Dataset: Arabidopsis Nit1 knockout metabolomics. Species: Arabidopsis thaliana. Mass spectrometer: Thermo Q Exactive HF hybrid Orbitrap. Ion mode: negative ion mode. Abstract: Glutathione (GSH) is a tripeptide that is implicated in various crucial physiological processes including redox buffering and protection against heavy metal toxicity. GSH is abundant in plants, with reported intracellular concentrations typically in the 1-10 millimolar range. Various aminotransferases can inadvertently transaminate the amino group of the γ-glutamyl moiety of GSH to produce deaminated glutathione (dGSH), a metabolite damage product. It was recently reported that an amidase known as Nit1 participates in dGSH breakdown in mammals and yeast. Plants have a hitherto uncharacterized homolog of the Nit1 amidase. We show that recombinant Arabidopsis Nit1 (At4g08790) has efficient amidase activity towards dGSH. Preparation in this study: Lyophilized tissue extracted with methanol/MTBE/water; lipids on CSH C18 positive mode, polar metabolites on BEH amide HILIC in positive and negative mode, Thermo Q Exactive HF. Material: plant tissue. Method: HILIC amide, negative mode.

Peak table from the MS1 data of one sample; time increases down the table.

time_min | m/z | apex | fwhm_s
6.38 | 115.003 | 3.0e5 | 3
6.38 | 427.198 | 2.9e5 | 2
6.39 | 617.263 | 5.1e5 | 4
6.39 | 72.992 | 3.6e5 | 8
6.39 | 116.927 | 3.1e5 | 31
6.39 | 85.028 | 2.7e5 | 6
6.39 | 432.046 | 2.6e5 | 2
6.42 | 568.118 | 1.1e6 | 6
6.42 | 101.023 | 4.0e5 | 5
6.42 | 291.033 | 4.0e5 | 8
6.42 | 132.867 | 3.7e5 | 2
6.42 | 335.135 | 2.8e5 | 2
6.42 | 142.025 | 2.1e5 | 7
6.43 | 185.031 | 7.6e5 | 7
6.44 | 500.157 | 2.7e5 | 2
6.45 | 323.135 | 1.6e6 | 2
6.45 | 384.115 | 7.6e5 | 2
6.45 | 100.003 | 5.9e5 | 17
6.45 | 277.129 | 2.9e5 | 2
6.45 | 351.120 | 2.8e5 | 3
6.45 | 341.114 | 2.1e5 | 5
6.46 | 144.029 | 1.3e6 | 3
6.46 | 336.057 | 6.4e5 | 3
6.48 | 223.097 | 2.9e5 | 5
6.49 | 419.092 | 3.3e5 | 2
6.49 | 99.008 | 1.2e6 | 3
6.50 | 112.984 | 4.1e5 | 29
6.50 | 85.028 | 3.9e5 | 6
6.50 | 252.147 | 2.4e5 | 2
6.50 | 162.939 | 2.2e5 | 11
6.51 | 369.083 | 5.9e5 | 3
6.51 | 264.088 | 2.9e5 | 3
6.52 | 175.024 | 5.5e5 | 3
6.53 | 146.965 | 1.3e6 | 6
6.53 | 357.141 | 2.5e5 | 3
6.53 | 404.069 | 2.5e5 | 2
6.54 | 182.031 | 3.4e5 | 6
6.54 | 247.072 | 1.5e6 | 2
6.54 | 310.068 | 4.2e5 | 2
6.54 | 332.051 | 2.1e5 | 2
6.56 | 100.932 | 7.8e5 | 2
6.56 | 214.880 | 6.4e5 | 8
6.57 | 187.860 | 1.8e6 | 2
6.57 | 141.867 | 2.2e5 | 2
6.57 | 96.959 | 2.2e6 | 2
6.57 | 572.061 | 1.0e6 | 2
6.57 | 123.026 | 5.4e5 | 4
6.57 | 72.992 | 3.8e5 | 5
6.57 | 320.959 | 3.7e5 | 2
6.57 | 123.029 | 2.9e5 | 4
6.57 | 496.098 | 2.2e5 | 3
6.57 | 241.002 | 2.2e5 | 2
6.57 | 491.904 | 2.1e5 | 3
6.57 | 315.885 | 2.0e5 | 3
6.58 | 136.890 | 8.5e5 | 2
6.58 | 219.845 | 2.2e5 | 3
6.59 | 111.008 | 1.0e6 | 2
6.59 | 174.839 | 3.5e5 | 2
6.59 | 172.842 | 3.0e5 | 2
6.59 | 179.840 | 3.0e5 | 2
6.59 | 215.868 | 3.0e5 | 2
6.59 | 181.837 | 2.3e5 | 3
6.59 | 125.872 | 2.2e5 | 2
6.60 | 96.959 | 1.3e6 | 2
6.60 | 133.013 | 9.5e5 | 2
6.60 | 250.036 | 8.6e5 | 3
6.60 | 205.839 | 8.3e5 | 3
6.60 | 250.094 | 7.9e5 | 3
6.60 | 207.836 | 7.0e5 | 3
6.60 | 345.156 | 2.2e5 | 2
6.60 | 158.846 | 7.7e5 | 3
6.60 | 550.063 | 4.8e5 | 2
6.60 | 87.007 | 4.3e5 | 2
6.60 | 361.187 | 4.0e5 | 2
6.60 | 163.039 | 3.0e5 | 2
6.60 | 566.037 | 2.6e5 | 1
6.60 | 407.192 | 2.2e5 | 2
6.60 | 552.060 | 2.1e5 | 3
6.61 | 233.030 | 2.9e6 | 5
6.61 | 94.924 | 2.0e6 | 1
6.61 | 228.037 | 1.8e6 | 4
6.61 | 96.968 | 1.2e6 | 1
6.61 | 147.029 | 9.1e5 | 4
6.61 | 155.865 | 9.1e5 | 8
6.61 | 214.996 | 8.7e5 | 6
6.61 | 247.072 | 8.6e5 | 3
6.61 | 183.015 | 8.0e5 | 3
6.61 | 562.134 | 7.8e5 | 3
6.61 | 149.023 | 7.4e5 | 4
6.61 | 279.051 | 6.2e5 | 2
6.61 | 245.007 | 5.9e5 | 4
6.61 | 170.832 | 5.8e5 | 5
6.61 | 161.841 | 5.8e5 | 4
6.61 | 526.157 | 5.6e5 | 2
6.61 | 135.894 | 5.6e5 | 6
6.61 | 84.768 | 5.5e5 | 4
6.61 | 127.039 | 5.1e5 | 5
6.61 | 165.040 | 4.6e5 | 4
6.61 | 166.835 | 3.9e5 | 3
6.61 | 168.835 | 3.8e5 | 3
6.61 | 215.020 | 3.8e5 | 5
6.61 | 164.047 | 3.8e5 | 4
6.61 | 97.028 | 3.4e5 | 5
6.61 | 121.028 | 3.1e5 | 4
6.61 | 280.068 | 2.8e5 | 2
6.61 | 84.769 | 2.8e5 | 5
6.61 | 217.108 | 2.8e5 | 4
6.61 | 359.062 | 2.7e5 | 2
6.61 | 216.993 | 2.7e5 | 5
6.61 | 132.029 | 2.7e5 | 4
6.61 | 293.125 | 2.7e5 | 2
6.61 | 329.101 | 2.6e5 | 2
6.61 | 132.899 | 2.5e5 | 7
6.61 | 228.980 | 2.5e5 | 4
6.61 | 166.832 | 2.4e5 | 6
6.61 | 214.071 | 2.3e5 | 2
6.61 | 157.862 | 2.2e5 | 7
6.61 | 73.028 | 2.1e5 | 5
6.61 | 229.055 | 2.1e5 | 4
6.62 | 112.987 | 2.3e6 | 4
6.62 | 337.104 | 2.3e6 | 2
6.62 | 208.934 | 2.3e6 | 3
6.62 | 85.028 | 2.0e6 | 2
6.62 | 71.012 | 1.8e6 | 4
6.62 | 136.891 | 1.6e6 | 5
6.62 | 108.901 | 1.3e6 | 4
6.62 | 161.045 | 1.2e6 | 14
6.62 | 217.029 | 1.1e6 | 3
6.62 | 175.024 | 1.1e6 | 5
6.62 | 507.141 | 1.0e6 | 4
6.62 | 185.031 | 9.0e5 | 4
6.62 | 110.898 | 8.9e5 | 5
6.62 | 145.013 | 8.7e5 | 5
6.62 | 101.023 | 8.2e5 | 8
6.62 | 215.032 | 7.4e5 | 4
6.62 | 115.002 | 7.4e5 | 4
6.62 | 83.013 | 7.2e5 | 4
6.62 | 219.014 | 6.9e5 | 3
6.62 | 179.107 | 6.9e5 | 3
6.62 | 72.942 | 4.9e5 | 4
6.62 | 194.905 | 4.2e5 | 4
6.62 | 174.946 | 4.1e5 | 2
6.62 | 373.081 | 4.0e5 | 2
6.62 | 171.040 | 4.0e5 | 2
6.62 | 286.912 | 3.9e5 | 3
6.62 | 80.974 | 3.9e5 | 3
6.62 | 156.846 | 3.9e5 | 2
6.62 | 367.094 | 3.8e5 | 3
6.62 | 427.161 | 3.7e5 | 3
6.62 | 236.929 | 3.6e5 | 3
6.62 | 288.908 | 3.5e5 | 4
6.62 | 132.945 | 3.3e5 | 3
6.62 | 171.029 | 3.3e5 | 5
6.62 | 208.037 | 3.3e5 | 5
6.62 | 154.849 | 3.2e5 | 3
6.62 | 84.777 | 3.2e5 | 3
6.62 | 212.927 | 3.1e5 | 3
6.62 | 369.083 | 3.1e5 | 3
6.62 | 145.061 | 3.0e5 | 4
6.62 | 115.920 | 3.0e5 | 10
6.62 | 477.260 | 2.8e5 | 2
6.62 | 145.050 | 2.6e5 | 5
6.62 | 130.888 | 2.5e5 | 4
6.62 | 228.010 | 2.5e5 | 3
6.62 | 144.922 | 2.4e5 | 40
6.62 | 142.050 | 2.4e5 | 5
6.62 | 188.092 | 2.4e5 | 5
6.62 | 227.940 | 2.3e5 | 2
6.62 | 181.017 | 2.2e5 | 4
6.62 | 221.902 | 2.1e5 | 3
6.63 | 70.945 | 6.9e5 | 4
6.63 | 103.002 | 2.1e5 | 2
6.63 | 115.002 | 7.3e5 | 5
6.63 | 82.971 | 2.1e5 | 2
6.64 | 92.927 | 3.5e6 | 4
6.64 | 85.028 | 1.5e6 | 3
6.64 | 210.931 | 1.4e6 | 4
6.64 | 182.031 | 1.1e6 | 4
6.64 | 389.124 | 8.1e5 | 4
6.64 | 731.197 | 6.6e5 | 2
6.64 | 226.012 | 6.2e5 | 4
6.64 | 233.096 | 4.7e5 | 2
6.64 | 96.921 | 4.3e5 | 4
6.64 | 159.844 | 3.0e5 | 4
6.64 | 216.051 | 2.8e5 | 4
6.64 | 207.029 | 2.5e5 | 4
6.64 | 247.004 | 2.4e5 | 4
6.64 | 209.934 | 2.2e5 | 2
6.64 | 239.056 | 2.1e5 | 4
6.65 | 94.924 | 2.4e6 | 2
6.65 | 535.146 | 8.5e5 | 3
6.65 | 146.045 | 2.6e5 | 4
6.65 | 321.062 | 2.6e5 | 5
6.65 | 427.089 | 2.4e5 | 2
6.65 | 146.866 | 2.3e5 | 4
6.65 | 441.117 | 2.3e5 | 2
6.66 | 343.067 | 2.5e6 | 2
6.66 | 775.187 | 5.9e5 | 2
6.66 | 176.074 | 4.6e5 | 3
6.66 | 183.029 | 3.3e5 | 2
6.66 | 109.028 | 3.2e5 | 2
6.66 | 197.066 | 2.5e5 | 3
6.66 | 231.064 | 2.4e5 | 2
6.66 | 257.819 | 3.2e6 | 4
6.66 | 255.822 | 3.1e6 | 5
6.66 | 117.018 | 1.5e6 | 2
6.66 | 89.023 | 1.5e6 | 3
6.66 | 153.868 | 1.5e6 | 7
6.66 | 221.030 | 1.2e6 | 2
6.66 | 259.816 | 1.0e6 | 4
6.66 | 208.064 | 7.5e5 | 4
6.66 | 132.867 | 7.1e5 | 10
6.66 | 513.089 | 6.9e5 | 3
6.66 | 531.100 | 6.0e5 | 2
6.66 | 149.045 | 5.5e5 | 2
6.66 | 151.060 | 5.4e5 | 4
6.66 | 144.029 | 5.2e5 | 5
6.66 | 119.946 | 3.7e5 | 2
6.66 | 341.088 | 3.4e5 | 2
6.66 | 108.020 | 3.1e5 | 1
6.66 | 134.864 | 3.1e5 | 40
6.66 | 355.067 | 2.5e5 | 5
6.66 | 135.029 | 2.4e5 | 5
6.66 | 219.845 | 2.3e5 | 2
6.66 | 172.842 | 2.2e5 | 4
6.66 | 258.819 | 2.1e5 | 2
6.66 | 221.903 | 2.1e5 | 2
6.67 | 321.038 | 2.0e6 | 3
6.67 | 201.801 | 1.3e6 | 8
6.67 | 193.815 | 5.2e5 | 9
6.67 | 507.099 | 3.1e5 | 2
6.67 | 209.833 | 2.2e5 | 3
6.67 | 88.987 | 2.0e5 | 6
6.68 | 99.008 | 1.0e6 | 3
6.68 | 181.837 | 3.6e5 | 3
6.68 | 179.840 | 3.3e5 | 3
6.69 | 343.020 | 4.1e5 | 3
6.69 | 494.134 | 3.8e5 | 2
6.69 | 477.089 | 3.5e6 | 3
6.69 | 625.142 | 1.1e6 | 3
6.69 | 445.903 | 8.3e5 | 2
6.69 | 419.110 | 7.2e5 | 4
6.69 | 108.021 | 6.9e5 | 2
6.69 | 71.265 | 6.5e5 | 3
6.69 | 384.987 | 6.5e5 | 2
6.69 | 317.124 | 5.7e5 | 4
6.69 | 459.079 | 4.5e5 | 4
6.69 | 609.087 | 4.4e5 | 2
6.69 | 152.010 | 3.8e5 | 3
6.69 | 593.113 | 3.7e5 | 2
6.69 | 63.459 | 3.7e5 | 1
6.69 | 71.266 | 3.4e5 | 3
6.69 | 449.897 | 2.5e5 | 2
6.69 | 198.808 | 2.3e5 | 5
6.70 | 358.994 | 6.2e5 | 2
6.70 | 370.039 | 5.8e5 | 3
6.70 | 187.860 | 3.6e5 | 4
6.70 | 360.992 | 2.4e5 | 2
6.71 | 386.013 | 8.9e5 | 2
6.71 | 135.920 | 4.3e5 | 2
6.71 | 146.965 | 4.3e5 | 2
6.71 | 108.901 | 3.7e5 | 2
6.72 | 133.050 | 2.4e6 | 3
6.72 | 142.998 | 2.4e6 | 2
6.72 | 208.985 | 1.6e6 | 2
6.72 | 162.939 | 6.5e5 | 2
6.72 | 210.982 | 5.5e5 | 2
6.72 | 158.045 | 2.6e5 | 8
6.72 | 147.065 | 2.1e5 | 3
6.73 | 219.014 | 6.6e5 | 4
6.73 | 145.949 | 5.2e5 | 2
6.73 | 369.023 | 5.1e5 | 2
6.73 | 286.854 | 2.5e5 | 1
6.75 | 129.962 | 5.7e5 | 2
6.75 | 203.082 | 5.6e5 | 2
6.76 | 233.078 | 5.6e5 | 4
6.76 | 143.045 | 3.0e5 | 3
6.76 | 287.044 | 2.7e5 | 2
6.76 | 248.033 | 1.5e6 | 3
6.78 | 739.211 | 6.9e5 | 2
6.78 | 378.204 | 4.8e5 | 2
6.80 | 128.952 | 4.9e5 | 9
6.81 | 128.985 | 9.1e5 | 3
6.81 | 128.952 | 6.3e5 | 3
6.82 | 128.034 | 2.5e6 | 6
6.82 | 129.962 | 2.4e6 | 3
6.82 | 128.931 | 7.0e5 | 5
6.83 | 339.109 | 3.3e5 | 3
6.86 | 61.987 | 1.5e6 | 1
6.88 | 800.652 | 5.0e5 | 5
6.88 | 468.801 | 3.7e5 | 4
6.88 | 552.763 | 3.1e5 | 5
6.88 | 632.729 | 1.9e6 | 5
6.88 | 716.691 | 1.1e6 | 5
6.88 | 384.840 | 3.8e5 | 6
6.88 | 74.220 | 2.8e5 | 6
6.89 | 300.878 | 4.2e5 | 6
6.89 | 562.050 | 3.1e5 | 2
6.89 | 636.725 | 2.5e5 | 5
6.90 | 130.086 | 3.2e5 | 3
6.90 | 478.088 | 5.6e5 | 3
6.92 | 61.987 | 1.8e6 | 2
6.93 | 505.136 | 3.3e5 | 2
6.93 | 101.023 | 2.8e5 | 13
6.93 | 160.061 | 2.7e5 | 3
6.95 | 204.030 | 3.9e5 | 3
6.97 | 145.949 | 4.8e5 | 3
6.98 | 220.047 | 1.0e6 | 3
7.00 | 61.987 | 3.0e6 | 7
7.01 | 221.045 | 2.7e5 | 2
7.02 | 219.014 | 1.1e6 | 12
7.02 | 181.071 | 2.6e5 | 3
7.04 | 99.008 | 4.3e5 | 7
7.04 | 277.119 | 3.0e5 | 3
7.04 | 389.113 | 2.5e5 | 2
7.06 | 91.002 | 1.6e6 | 10
7.06 | 313.873 | 2.2e5 | 13
7.06 | 193.035 | 2.1e5 | 12
7.07 | 266.088 | 1.8e6 | 7
7.07 | 119.034 | 1.4e6 | 7
7.07 | 220.082 | 1.0e6 | 7
7.07 | 351.178 | 5.1e5 | 3
7.07 | 214.048 | 2.7e5 | 3
7.07 | 100.039 | 2.2e5 | 7
7.07 | 130.086 | 1.1e6 | 3
7.07 | 145.949 | 9.7e5 | 8
7.09 | 166.036 | 2.5e5 | 3
7.13 | 145.949 | 8.8e5 | 8
7.13 | 330.120 | 6.9e5 | 4
7.13 | 129.018 | 6.4e5 | 19
7.14 | 189.040 | 7.4e5 | 3
7.15 | 142.998 | 2.5e6 | 15
7.15 | 99.008 | 5.7e5 | 11
7.15 | 341.109 | 4.3e5 | 3
7.15 | 280.908 | 2.3e5 | 17
7.16 | 133.050 | 1.9e6 | 10
7.16 | 162.939 | 1.4e6 | 14
7.16 | 358.099 | 3.1e5 | 3
7.16 | 138.019 | 1.2e6 | 3
7.16 | 324.073 | 4.2e5 | 4
7.16 | 238.971 | 3.2e5 | 3
7.16 | 208.061 | 2.8e5 | 4
7.16 | 222.997 | 2.7e5 | 3
7.16 | 221.981 | 2.5e5 | 3
7.16 | 94.029 | 2.5e5 | 4
7.17 | 340.126 | 2.9e5 | 3
7.19 | 321.065 | 1.9e6 | 3
7.19 | 269.088 | 4.8e5 | 3
7.21 | 329.088 | 2.8e5 | 3
7.21 | 218.030 | 2.7e5 | 12
7.22 | 283.078 | 1.1e6 | 26
7.22 | 75.007 | 3.7e5 | 5
7.23 | 133.050 | 2.6e6 | 7
7.23 | 91.002 | 1.5e6 | 4
7.23 | 100.932 | 7.6e5 | 9
7.23 | 464.073 | 6.5e5 | 2
7.23 | 208.985 | 3.8e5 | 23
7.24 | 71.013 | 4.7e5 | 14
7.26 | 129.975 | 8.9e5 | 11
7.26 | 255.072 | 3.4e5 | 15
7.27 | 146.965 | 3.4e6 | 6
7.27 | 113.023 | 4.8e5 | 5
7.28 | 155.009 | 1.7e6 | 2
7.28 | 111.019 | 1.1e6 | 3
7.28 | 253.002 | 4.8e5 | 3
7.28 | 158.045 | 3.6e5 | 28
7.28 | 63.961 | 2.6e5 | 3
7.29 | 259.049 | 2.4e6 | 3
7.29 | 209.009 | 1.1e6 | 2
7.29 | 71.013 | 4.8e5 | 3
7.29 | 271.013 | 3.5e5 | 3
7.30 | 148.043 | 9.2e5 | 2
7.30 | 328.107 | 8.9e5 | 3
7.30 | 239.020 | 2.2e5 | 2
7.31 | 160.061 | 2.1e6 | 3
7.31 | 91.002 | 1.5e6 | 4
7.31 | 129.018 | 5.8e5 | 3
7.31 | 119.034 | 5.3e5 | 6
7.31 | 340.125 | 3.8e5 | 3
7.31 | 115.920 | 2.0e5 | 10
7.31 | 87.007 | 2.5e5 | 15
7.33 | 133.050 | 2.5e6 | 2
7.33 | 119.946 | 2.2e5 | 8
7.35 | 236.089 | 2.4e5 | 3
7.36 | 385.114 | 7.2e5 | 2
7.36 | 299.085 | 4.7e5 | 2
7.36 | 147.065 | 2.3e5 | 28
7.37 | 91.002 | 1.6e6 | 9
7.37 | 101.023 | 9.2e5 | 3
7.37 | 87.007 | 3.2e5 | 4
7.38 | 85.028 | 2.7e5 | 8
7.38 | 119.946 | 2.3e5 | 3
7.39 | 157.061 | 2.9e5 | 3
7.39 | 100.932 | 1.0e6 | 11
7.40 | 133.050 | 2.4e6 | 4
7.40 | 113.023 | 1.5e6 | 9
7.40 | 71.013 | 1.4e6 | 8
7.40 | 225.061 | 1.3e6 | 11
7.40 | 161.045 | 1.2e6 | 12
7.40 | 119.034 | 1.1e6 | 12
